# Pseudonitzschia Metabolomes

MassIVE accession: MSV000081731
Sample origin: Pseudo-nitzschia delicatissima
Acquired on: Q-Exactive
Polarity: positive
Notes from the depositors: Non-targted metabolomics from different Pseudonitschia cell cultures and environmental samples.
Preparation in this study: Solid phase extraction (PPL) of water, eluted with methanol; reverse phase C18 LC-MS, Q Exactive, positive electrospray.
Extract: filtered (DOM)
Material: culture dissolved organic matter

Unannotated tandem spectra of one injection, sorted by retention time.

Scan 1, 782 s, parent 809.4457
89.0422 1
104.8931 1
198.9656 1
270.9853 10
273.1810 2
288.9979 2
299.1967 3
314.1387 1
329.0275 18
329.0626 1
378.9599 1
393.7713 1
454.0485 1
555.2212 31
563.6569 1
581.2373 21
809.4459 100

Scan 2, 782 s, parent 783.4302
125.9357 1
149.0209 1
168.9539 1
182.9701 1
198.9651 2
210.9650 1
228.9752 1
270.9858 11
273.1799 7
286.9804 2
288.9964 3
329.0277 16
345.0230 1
453.2821 1
555.2216 54
783.4311 100

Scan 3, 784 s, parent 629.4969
80.9484 1
89.0599 1
90.9767 3
117.8878 1
158.9648 1
226.9503 1
236.7952 1
240.2471 1
243.9419 1
262.3072 1
288.9258 1
340.7871 1
515.9440 1
595.8238 3
618.0051 5
618.1718 4
629.4983 100

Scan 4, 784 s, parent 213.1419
95.0159 1
113.0166 1
129.0480 19
131.0273 5
145.0430 31
147.0221 3
148.9439 1
162.9931 1
179.1002 7
195.0949 1
195.1314 19
197.1107 10
213.1422 100

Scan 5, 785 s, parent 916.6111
90.9768 42
158.9644 58
226.9520 100
294.9384 3
304.8943 3
362.9272 17
430.9143 11
440.8698 1

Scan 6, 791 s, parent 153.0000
79.9967 4
84.9600 2
88.0044 13
88.9525 25
89.0021 88
97.0096 5
98.0074 53
100.0144 17
101.0112 10
102.0220 1
102.9483 3
106.9631 7
107.0126 2
109.0198 2
110.0162 2
111.0202 2
111.9685 100
112.0180 22
113.9641 3
115.9643 5
117.9597 27
118.9674 5
126.9721 2
127.9894 2
129.9791 60
130.0164 3
131.9742 2
133.9749 3
135.9702 18
138.9807 2
140.9756 11

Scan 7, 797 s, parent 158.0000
78.9973 7
97.0077 44
106.9921 35
111.9684 4
112.1121 2
115.9645 1
116.9607 1
120.0238 2
125.0026 100
129.9793 2
130.0080 2
134.9717 2
148.0187 4
158.0034 1

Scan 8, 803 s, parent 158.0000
78.9973 6
97.0077 42
106.9921 35
111.9684 4
112.1123 1
120.0234 1
125.0027 100
129.9791 3
130.0080 2
134.9720 1
140.0704 1
148.0186 3
